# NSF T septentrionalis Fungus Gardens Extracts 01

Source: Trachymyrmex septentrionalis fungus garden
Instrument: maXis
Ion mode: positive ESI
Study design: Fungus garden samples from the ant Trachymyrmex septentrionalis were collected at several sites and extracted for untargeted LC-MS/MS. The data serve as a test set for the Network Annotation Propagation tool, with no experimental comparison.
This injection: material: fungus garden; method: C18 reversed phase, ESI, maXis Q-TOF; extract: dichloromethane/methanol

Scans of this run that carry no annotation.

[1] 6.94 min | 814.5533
#m/z (Th), I(rel)
213.0908, 15
245.1863, 20
312.2895, 65
322.2681, 19
326.1700, 25
340.2829, 100
341.2857, 22
526.3493, 16
552.3600, 27
571.3790, 17

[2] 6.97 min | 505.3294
#m/z (Th), I(rel)
179.0361, 11
181.0335, 5
191.0484, 11
219.1329, 6
240.2418, 6
256.2638, 100
257.2670, 14
311.2794, 5
320.2579, 6
388.2838, 7

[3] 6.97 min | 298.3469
#m/z (Th), I(rel)
165.9806, 15
166.0222, 6
186.2195, 13
189.0676, 8
205.1104, 7
211.1470, 11
242.0129, 9
253.1922, 7
268.2679, 6
298.3491, 100

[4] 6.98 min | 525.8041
#m/z (Th), I(rel)
223.1525, 12
271.1141, 13
378.6982, 13
389.1309, 12
419.2863, 24
438.2577, 13
456.2744, 100
457.2731, 21
469.2585, 13
525.8120, 14

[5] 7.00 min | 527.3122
#m/z (Th), I(rel)
202.0674, 16
259.0305, 18
301.1373, 21
302.1406, 18
384.1740, 24
411.2213, 18
456.2733, 100
457.2878, 24
525.3277, 22
527.3085, 82

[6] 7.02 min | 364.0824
#m/z (Th), I(rel)
166.9786, 19
183.0876, 16
227.0405, 25
235.0113, 33
237.0541, 26
260.0215, 57
284.2947, 21
286.0366, 85
288.0408, 27
364.0810, 100

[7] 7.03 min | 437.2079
#m/z (Th), I(rel)
195.0133, 34
241.0000, 35
279.0533, 28
297.0635, 100
315.0750, 45
353.1264, 45
371.0038, 33
380.3165, 82
409.1863, 66
427.0695, 35

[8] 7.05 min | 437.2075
#m/z (Th), I(rel)
227.2011, 40
261.0451, 17
265.2532, 28
297.0643, 61
315.0722, 39
335.1209, 22
353.1243, 22
380.3183, 100
409.1947, 53
427.0659, 19

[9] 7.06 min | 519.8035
#m/z (Th), I(rel)
242.2815, 21
301.1482, 22
354.2180, 18
362.6610, 18
393.0832, 25
454.2550, 22
463.2585, 100
463.7606, 39
511.3022, 19
519.8013, 64

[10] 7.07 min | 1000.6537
#m/z (Th), I(rel)
312.2894, 9
340.2847, 24
469.3264, 27
552.3633, 49
553.3655, 20
570.3750, 18
651.4319, 100
652.4344, 36
669.4446, 23
782.5316, 15

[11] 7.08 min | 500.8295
#m/z (Th), I(rel)
213.0864, 15
219.1340, 20
224.0582, 17
238.1092, 9
312.1643, 12
312.2882, 29
340.2787, 11
425.2249, 9
467.2446, 23
499.2664, 100

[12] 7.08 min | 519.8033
#m/z (Th), I(rel)
242.2834, 34
337.0303, 38
394.0834, 35
396.7436, 34
397.2396, 31
420.2476, 30
454.2531, 30
463.2624, 100
463.7674, 30
519.8041, 49

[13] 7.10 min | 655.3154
#m/z (Th), I(rel)
283.1106, 19
313.1208, 31
369.1802, 60
375.2489, 55
376.2511, 20
543.1887, 100
544.1915, 33
599.2509, 76
600.2587, 16
655.3121, 22

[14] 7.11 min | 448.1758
#m/z (Th), I(rel)
174.1215, 10
201.1330, 9
211.0589, 9
246.1819, 9
279.0486, 8
285.1753, 12
285.2006, 9
293.1289, 8
349.2251, 9
404.1868, 100

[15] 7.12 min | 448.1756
#m/z (Th), I(rel)
199.1046, 21
222.0950, 15
223.0811, 14
230.1075, 14
257.0153, 18
321.2015, 15
404.1905, 100
405.1946, 14
406.1877, 14
423.2629, 15

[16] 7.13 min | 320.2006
#m/z (Th), I(rel)
171.0632, 35
180.0689, 100
207.1199, 18
217.1630, 20
226.2519, 62
227.2578, 16
233.1504, 17
272.0263, 16
273.0786, 16
318.3148, 84

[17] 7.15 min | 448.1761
#m/z (Th), I(rel)
211.0616, 8
245.1382, 7
274.1397, 6
387.0717, 7
403.9194, 6
404.1824, 100
405.1889, 36
406.1925, 7
420.2213, 6
448.1760, 36

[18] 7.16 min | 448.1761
#m/z (Th), I(rel)
253.1990, 8
387.1961, 6
391.3091, 5
393.1017, 5
404.1856, 100
405.1880, 11
406.1916, 5
407.1758, 5
420.2348, 7
448.1755, 79

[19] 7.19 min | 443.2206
#m/z (Th), I(rel)
177.1293, 18
210.0563, 48
228.0677, 34
229.0723, 18
247.2086, 33
254.1726, 34
272.0571, 100
363.1660, 16
382.2025, 72
383.2031, 19

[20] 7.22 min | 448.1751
#m/z (Th), I(rel)
173.1350, 2
174.1346, 2
185.1419, 3
197.0818, 2
232.0365, 5
255.2106, 4
404.1852, 74
405.1869, 18
406.1875, 4
448.1780, 100

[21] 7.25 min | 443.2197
#m/z (Th), I(rel)
177.9918, 9
184.0412, 13
210.0599, 24
228.0694, 30
229.0728, 11
256.0638, 13
259.1710, 8
272.0573, 100
273.0654, 13
382.2056, 39

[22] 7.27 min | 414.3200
#m/z (Th), I(rel)
173.1339, 20
183.0994, 13
185.0931, 13
203.1395, 19
247.2043, 100
248.2050, 16
252.9911, 16
272.1575, 22
274.0484, 19
307.1085, 14

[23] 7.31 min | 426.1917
#m/z (Th), I(rel)
219.0049, 43
234.0166, 72
235.0213, 30
246.9982, 43
262.0095, 100
299.0639, 25
316.0974, 39
317.1000, 19
330.0767, 24
344.0874, 83

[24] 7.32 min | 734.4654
#m/z (Th), I(rel)
211.1327, 93
212.1343, 12
229.1430, 100
311.2223, 17
329.2360, 14
339.1824, 21
353.1898, 12
439.2641, 23
448.1763, 22
457.2773, 40

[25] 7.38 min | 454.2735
#m/z (Th), I(rel)
193.0596, 5
239.1425, 100
240.1470, 33
247.9604, 5
255.1369, 6
264.0170, 5
285.1469, 6
337.0896, 5
391.3658, 5
396.2134, 5

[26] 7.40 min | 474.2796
#m/z (Th), I(rel)
174.0730, 16
175.1110, 11
180.0673, 12
225.0674, 100
226.0738, 15
227.0636, 14
267.0811, 12
278.1611, 11
293.0127, 12
307.1132, 10

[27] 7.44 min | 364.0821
#m/z (Th), I(rel)
182.0650, 16
219.1774, 17
236.1996, 100
237.2072, 18
254.1234, 18
260.0148, 18
283.2593, 17
286.0356, 62
340.3159, 16
364.0801, 49

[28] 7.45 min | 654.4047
#m/z (Th), I(rel)
205.1144, 15
283.2616, 46
284.2576, 100
285.2616, 25
312.2499, 48
326.1635, 13
542.3459, 16
599.2450, 21
637.4018, 14
652.3984, 23

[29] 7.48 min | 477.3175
#m/z (Th), I(rel)
173.0806, 1
197.0830, 2
225.1703, 2
251.1989, 2
262.1828, 2
263.1546, 1
277.0595, 2
377.1877, 2
439.2736, 2
477.3167, 100

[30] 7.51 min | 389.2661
#m/z (Th), I(rel)
222.1080, 10
248.9198, 9
249.1097, 13
255.0684, 9
306.3084, 9
323.0830, 9
369.2759, 13
387.2107, 9
387.2849, 24
389.2623, 100

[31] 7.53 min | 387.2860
#m/z (Th), I(rel)
193.1288, 11
203.1411, 13
223.0644, 11
235.2207, 10
261.1799, 9
358.1320, 10
369.2764, 24
375.1222, 14
377.1931, 9
387.2902, 100

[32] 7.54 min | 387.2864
#m/z (Th), I(rel)
165.1577, 10
257.1867, 8
261.2201, 16
325.3202, 9
343.2694, 9
369.2719, 39
371.2991, 10
377.1916, 8
385.2963, 14
387.2855, 100

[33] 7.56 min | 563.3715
#m/z (Th), I(rel)
213.0829, 29
283.2593, 36
310.2756, 100
311.2748, 30
314.2029, 33
338.2660, 87
344.1833, 40
467.3102, 52
550.3431, 56
551.3503, 33

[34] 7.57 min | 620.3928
#m/z (Th), I(rel)
256.2259, 48
268.1438, 21
280.1632, 23
283.2596, 87
284.2200, 28
284.2642, 26
309.2780, 100
326.1798, 23
496.2995, 31
569.3150, 24

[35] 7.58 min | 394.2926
#m/z (Th), I(rel)
177.1677, 21
225.1433, 15
277.2632, 17
335.1089, 16
351.1830, 16
358.2320, 15
369.1694, 20
375.1780, 16
379.1598, 29
394.2959, 100

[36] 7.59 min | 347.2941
#m/z (Th), I(rel)
179.9940, 100
180.9968, 21
186.1340, 6
189.1734, 11
191.1817, 7
201.1660, 9
266.2103, 9
273.1382, 5
331.0681, 4
336.0586, 7

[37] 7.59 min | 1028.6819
#m/z (Th), I(rel)
368.3106, 21
497.3550, 19
580.3956, 51
581.3931, 20
598.4014, 17
599.4118, 16
679.4630, 100
680.4601, 41
681.4683, 20
811.5446, 16

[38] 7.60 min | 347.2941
#m/z (Th), I(rel)
173.1333, 7
179.9962, 100
181.9879, 23
183.1723, 9
205.1608, 7
215.1797, 8
219.2169, 8
229.1968, 10
292.1362, 8
345.3389, 10

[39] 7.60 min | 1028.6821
#m/z (Th), I(rel)
312.1531, 19
368.3136, 28
497.3571, 46
580.3916, 27
581.3969, 28
598.4070, 32
679.4630, 100
680.4653, 60
697.4667, 19
810.5535, 24

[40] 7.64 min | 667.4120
#m/z (Th), I(rel)
201.1265, 13
205.1186, 32
309.2819, 17
310.2732, 100
311.2770, 24
338.2669, 47
550.3470, 14
653.3897, 17
663.4334, 23
664.4356, 12

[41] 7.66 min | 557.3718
#m/z (Th), I(rel)
201.1232, 41
213.0885, 34
312.1555, 45
312.2886, 99
313.2917, 23
330.1620, 23
340.2833, 100
469.3268, 45
512.2670, 28
552.3629, 38

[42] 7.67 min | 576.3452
#m/z (Th), I(rel)
340.2807, 13
427.7128, 13
463.2587, 22
484.2607, 12
496.8112, 19
510.7938, 22
519.8024, 100
520.3036, 21
567.3469, 22
576.3453, 93

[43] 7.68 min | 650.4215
#m/z (Th), I(rel)
205.1157, 66
283.2600, 26
298.2744, 100
347.1945, 34
510.3278, 29
526.2899, 26
538.3450, 57
640.3765, 38
647.4541, 28
648.4286, 25

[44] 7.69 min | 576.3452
#m/z (Th), I(rel)
445.2413, 18
463.2676, 29
510.7966, 18
511.2822, 18
519.7981, 80
520.3192, 30
520.8080, 34
567.3373, 30
574.5070, 16
576.3459, 100

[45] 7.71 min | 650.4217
#m/z (Th), I(rel)
201.1251, 22
205.1188, 76
312.2888, 100
313.2931, 23
340.2834, 73
383.2273, 23
469.3229, 21
512.2686, 23
552.3640, 46
625.3549, 19

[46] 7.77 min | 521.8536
#m/z (Th), I(rel)
203.1033, 17
213.0868, 30
219.1346, 54
231.0977, 23
326.1672, 28
340.3230, 58
341.3262, 19
344.1857, 17
368.3160, 100
497.3698, 22

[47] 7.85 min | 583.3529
#m/z (Th), I(rel)
461.2611, 15
470.2701, 29
470.7687, 16
517.8068, 15
518.3048, 13
526.8115, 100
527.3111, 73
527.8115, 32
574.3470, 19
583.3522, 97

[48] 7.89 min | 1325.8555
#m/z (Th), I(rel)
677.4485, 31
695.4666, 34
808.5418, 49
809.5396, 31
877.5619, 35
895.5733, 34
990.6500, 100
991.6469, 73
1121.7411, 76
1122.7505, 46

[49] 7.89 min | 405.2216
#m/z (Th), I(rel)
194.1013, 7
206.1090, 9
221.1010, 13
222.1072, 10
249.1265, 100
250.1286, 23
260.1318, 9
266.2249, 8
327.1730, 75
328.1743, 15

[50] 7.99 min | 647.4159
#m/z (Th), I(rel)
310.2732, 100
312.2910, 60
314.2052, 23
326.1699, 39
338.2701, 58
340.2832, 29
457.2586, 25
508.2760, 36
550.3489, 41
552.3544, 29

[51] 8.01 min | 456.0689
#m/z (Th), I(rel)
179.9930, 28
180.9996, 9
191.9925, 17
207.0050, 100
208.0103, 10
255.0956, 22
272.0555, 31
289.0827, 97
290.0893, 18
312.9928, 15

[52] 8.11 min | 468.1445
#m/z (Th), I(rel)
287.1424, 10
311.2939, 48
312.2983, 12
328.3225, 10
364.0821, 100
365.0838, 17
368.3507, 57
369.3565, 15
390.0959, 8
468.1435, 66

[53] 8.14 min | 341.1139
#m/z (Th), I(rel)
175.1335, 6
206.1001, 2
225.0494, 3
226.0536, 15
227.0548, 3
259.0364, 100
260.0374, 16
261.0300, 8
308.1386, 3
341.1135, 4

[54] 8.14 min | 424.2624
#m/z (Th), I(rel)
223.1130, 38
224.1262, 9
225.1331, 9
251.1453, 100
252.1469, 25
287.1529, 10
301.1586, 21
302.1624, 9
329.1873, 32
330.2137, 8

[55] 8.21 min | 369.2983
#m/z (Th), I(rel)
181.0926, 8
199.9623, 8
203.1411, 9
219.1704, 43
220.1764, 10
230.0925, 8
280.0016, 8
285.2977, 9
340.3178, 29
369.2963, 100

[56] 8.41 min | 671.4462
#m/z (Th), I(rel)
205.1184, 81
283.2628, 76
340.3204, 100
341.3243, 30
368.3134, 54
397.2420, 23
457.2646, 24
526.2895, 25
580.3937, 42
639.3691, 25

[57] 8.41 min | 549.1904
#m/z (Th), I(rel)
167.9940, 67
188.0393, 15
206.0109, 22
228.0673, 100
228.1187, 12
377.0439, 40
378.0463, 41
395.0544, 99
396.0565, 19
397.0507, 20

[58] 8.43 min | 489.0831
#m/z (Th), I(rel)
172.9552, 100
174.9535, 76
185.1192, 13
239.1483, 12
245.0750, 14
277.1345, 12
299.1253, 25
390.2948, 10
428.4126, 10
469.3709, 10

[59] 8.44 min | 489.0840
#m/z (Th), I(rel)
172.9561, 100
174.9517, 67
176.9469, 12
210.1512, 19
245.0825, 32
299.1265, 65
417.0318, 11
419.0279, 15
459.2825, 10
487.3714, 12

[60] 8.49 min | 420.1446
#m/z (Th), I(rel)
167.9979, 14
175.1089, 10
253.1596, 57
254.1629, 22
260.0197, 56
316.0819, 62
317.0863, 13
364.0789, 100
365.0818, 18
420.1487, 31

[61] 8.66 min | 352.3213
#m/z (Th), I(rel)
177.0891, 52
185.1375, 46
198.1518, 100
202.0368, 62
237.1224, 54
265.2549, 47
278.1825, 71
308.1606, 46
310.2834, 53
349.3549, 69

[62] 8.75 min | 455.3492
#m/z (Th), I(rel)
185.0843, 4
233.0853, 3
242.2139, 3
269.0533, 3
341.0204, 3
394.3354, 4
437.3417, 23
438.3361, 3
453.2649, 3
455.3464, 100

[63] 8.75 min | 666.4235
#m/z (Th), I(rel)
201.1210, 9
312.2907, 100
313.1224, 10
313.2880, 31
340.2848, 18
341.2891, 11
366.3066, 9
369.1815, 21
613.2773, 60
614.2785, 12

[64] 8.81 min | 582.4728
#m/z (Th), I(rel)
311.2927, 32
312.2943, 8
328.3206, 3
368.3516, 100
369.3531, 32
370.3521, 4
370.3758, 4
394.3632, 5
395.3709, 3
582.4745, 6

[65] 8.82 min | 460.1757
#m/z (Th), I(rel)
209.1308, 18
222.1041, 13
237.1266, 100
238.1298, 18
279.1692, 7
293.1935, 21
294.1935, 8
356.1091, 30
357.1153, 15
460.1801, 5

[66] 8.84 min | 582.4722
#m/z (Th), I(rel)
253.1344, 2
311.2949, 23
328.3190, 4
368.3521, 100
368.4299, 3
369.3548, 24
370.3562, 7
394.3697, 3
450.4429, 2
582.4709, 6

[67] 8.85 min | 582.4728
#m/z (Th), I(rel)
221.1180, 2
223.1128, 2
311.2968, 19
312.2970, 6
313.3025, 2
368.3525, 100
369.3564, 26
394.3665, 4
395.3660, 2
582.4704, 12

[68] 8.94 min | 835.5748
#m/z (Th), I(rel)
311.2909, 3
312.2931, 6
362.1888, 2
575.4963, 4
577.5204, 3
808.9967, 2
832.4971, 3
833.4546, 2
833.5337, 2
835.5718, 100

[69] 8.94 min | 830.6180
#m/z (Th), I(rel)
311.2931, 100
312.2978, 21
355.3239, 4
377.3000, 3
575.4963, 3
603.3560, 3
641.3582, 4
642.3385, 4
813.4931, 7
814.5109, 3

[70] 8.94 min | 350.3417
#m/z (Th), I(rel)
191.1791, 18
210.1866, 17
228.0572, 16
237.1814, 16
267.2480, 27
268.2656, 44
269.1702, 14
330.2295, 35
348.3037, 14
350.3439, 100

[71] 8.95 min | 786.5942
#m/z (Th), I(rel)
184.0739, 80
185.0766, 8
263.1473, 2
309.2809, 2
311.2944, 100
312.2962, 25
313.2962, 7
362.3462, 3
784.5631, 4
786.5931, 3

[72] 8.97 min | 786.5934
#m/z (Th), I(rel)
184.0734, 100
185.0754, 6
283.2681, 7
309.2807, 3
311.2936, 63
312.2982, 14
313.3051, 6
384.3101, 3
784.5757, 3
786.6047, 3

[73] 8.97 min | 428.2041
#m/z (Th), I(rel)
179.0865, 15
221.1319, 41
222.1311, 11
268.0863, 32
293.1931, 30
324.1432, 100
325.1391, 12
352.1875, 10
396.2416, 12
428.2006, 43

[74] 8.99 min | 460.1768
#m/z (Th), I(rel)
189.1275, 28
237.1272, 100
238.1308, 21
348.0477, 6
356.1156, 7
357.1140, 4
404.1136, 59
405.1177, 17
406.1098, 7
460.1732, 15

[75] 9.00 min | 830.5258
#m/z (Th), I(rel)
229.1423, 10
311.2909, 10
413.2138, 23
641.3522, 56
642.3536, 15
659.3605, 22
660.3699, 9
813.4974, 100
814.5051, 37
815.4999, 18

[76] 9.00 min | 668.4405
#m/z (Th), I(rel)
296.2038, 20
313.2826, 20
314.2088, 23
338.3061, 97
339.3119, 17
366.2978, 55
578.3795, 33
651.3496, 17
665.4192, 100
666.4240, 64

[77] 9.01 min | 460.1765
#m/z (Th), I(rel)
179.0829, 4
189.1295, 23
195.0794, 4
237.1272, 100
238.1289, 8
279.1777, 4
404.1135, 50
405.1158, 8
406.1187, 4
460.1728, 8

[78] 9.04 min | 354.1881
#m/z (Th), I(rel)
228.0471, 36
229.0491, 15
268.0768, 7
269.0854, 5
282.0937, 4
297.1106, 2
313.2032, 2
315.0977, 3
352.2910, 2
354.1880, 100

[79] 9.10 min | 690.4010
#m/z (Th), I(rel)
338.3426, 100
339.3495, 20
340.3170, 60
354.1893, 43
631.8668, 30
668.8937, 22
681.3851, 29
681.9092, 24
687.4144, 29
690.3982, 84

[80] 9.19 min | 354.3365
#m/z (Th), I(rel)
184.1721, 21
199.9681, 24
226.2144, 18
256.2592, 16
270.2712, 16
282.2814, 17
312.3234, 20
352.2863, 13
352.3578, 73
354.3336, 100

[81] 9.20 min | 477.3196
#m/z (Th), I(rel)
178.0778, 19
227.1390, 22
239.1436, 65
313.2217, 18
365.0857, 29
365.1904, 35
420.1447, 100
421.1504, 20
422.1301, 28
477.3166, 56

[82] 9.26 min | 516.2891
#m/z (Th), I(rel)
247.2053, 13
295.2050, 24
296.2073, 8
395.2191, 7
416.2017, 42
417.1861, 100
418.1840, 31
434.2108, 51
498.2826, 15
516.2874, 39

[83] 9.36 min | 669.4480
#m/z (Th), I(rel)
197.0767, 21
314.2069, 24
340.3197, 100
341.3173, 18
368.3139, 34
413.2650, 20
580.3989, 28
581.4023, 21
615.3711, 23
639.3735, 20

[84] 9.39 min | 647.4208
#m/z (Th), I(rel)
217.1264, 40
235.1353, 43
237.1114, 42
263.1248, 60
281.1440, 49
475.2625, 41
538.3427, 40
587.3979, 56
645.4429, 100
645.4992, 52

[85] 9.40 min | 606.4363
#m/z (Th), I(rel)
217.1219, 32
235.1331, 32
276.1587, 100
295.2046, 52
318.1621, 23
322.1677, 58
336.1802, 59
434.2947, 36
604.3829, 23
606.4437, 37

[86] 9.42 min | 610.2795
#m/z (Th), I(rel)
189.1269, 5
217.1588, 7
281.1530, 6
295.2054, 100
296.2075, 18
356.1137, 11
357.1147, 3
443.2947, 6
444.2993, 3
610.2808, 18

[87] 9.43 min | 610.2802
#m/z (Th), I(rel)
189.1280, 3
217.1598, 8
281.1525, 4
295.2053, 100
296.2095, 22
356.1120, 8
357.1164, 3
443.2940, 6
554.2184, 4
610.2795, 15

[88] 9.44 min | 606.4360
#m/z (Th), I(rel)
217.1586, 10
235.1330, 10
258.1488, 15
276.1591, 29
295.2056, 100
322.1643, 18
336.1788, 15
356.1119, 8
434.2926, 17
606.4388, 11

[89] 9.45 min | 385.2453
#m/z (Th), I(rel)
178.1198, 3
212.0675, 3
232.0928, 3
273.1201, 100
274.1192, 12
275.1169, 12
304.2514, 3
382.4431, 4
383.2930, 4
385.2430, 38

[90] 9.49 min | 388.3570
#m/z (Th), I(rel)
166.0118, 9
167.9924, 17
225.0547, 8
228.0964, 10
254.1962, 8
273.1146, 12
284.2920, 29
319.0789, 9
386.3897, 13
388.3543, 100

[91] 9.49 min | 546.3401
#m/z (Th), I(rel)
191.1423, 100
192.1474, 15
206.0994, 73
237.0815, 9
314.1630, 17
325.2141, 8
356.2022, 11
371.2081, 15
419.1628, 14
543.4330, 11

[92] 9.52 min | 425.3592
#m/z (Th), I(rel)
191.1439, 11
260.0191, 5
299.1619, 7
314.1863, 16
315.1897, 8
316.0828, 17
355.2238, 8
370.2493, 10
372.1452, 21
425.3594, 100

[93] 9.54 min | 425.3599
#m/z (Th), I(rel)
191.1412, 8
299.1599, 8
310.2350, 4
311.2410, 4
314.1931, 18
315.1905, 8
316.0834, 21
370.2496, 5
372.1470, 14
425.3589, 100

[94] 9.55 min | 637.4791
#m/z (Th), I(rel)
223.1426, 100
269.1492, 82
311.1595, 23
353.2073, 49
381.2734, 76
423.2865, 29
465.3311, 44
466.3291, 27
577.4565, 28
634.4718, 61

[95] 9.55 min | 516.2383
#m/z (Th), I(rel)
209.1324, 48
237.1272, 100
251.0454, 29
278.1679, 34
309.2823, 59
349.2509, 32
356.1102, 44
357.1161, 27
412.1746, 36
513.4115, 27

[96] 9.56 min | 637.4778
#m/z (Th), I(rel)
223.1434, 100
251.1376, 29
269.1517, 67
353.2057, 61
381.2758, 46
465.3309, 90
577.4612, 36
578.4554, 20
634.4767, 42
635.4789, 22

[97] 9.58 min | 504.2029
#m/z (Th), I(rel)
184.0823, 21
187.1463, 19
251.0447, 98
274.0332, 21
330.1005, 21
377.1866, 22
390.2217, 27
501.3882, 100
502.3922, 51
504.2050, 22

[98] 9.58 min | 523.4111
#m/z (Th), I(rel)
251.0476, 16
252.0522, 5
278.0926, 4
282.2779, 4
428.2010, 4
505.3954, 16
506.4086, 8
507.3987, 4
521.3812, 4
523.4114, 100

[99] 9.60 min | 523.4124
#m/z (Th), I(rel)
230.1384, 3
251.0448, 11
251.1674, 3
300.0988, 3
357.1179, 3
377.1903, 6
502.2845, 6
505.4012, 20
506.4120, 6
523.4104, 100

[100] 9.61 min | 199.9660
#m/z (Th), I(rel)
165.9777, 25
166.9873, 100
167.9899, 19
168.9820, 8
171.1619, 3
199.9685, 62
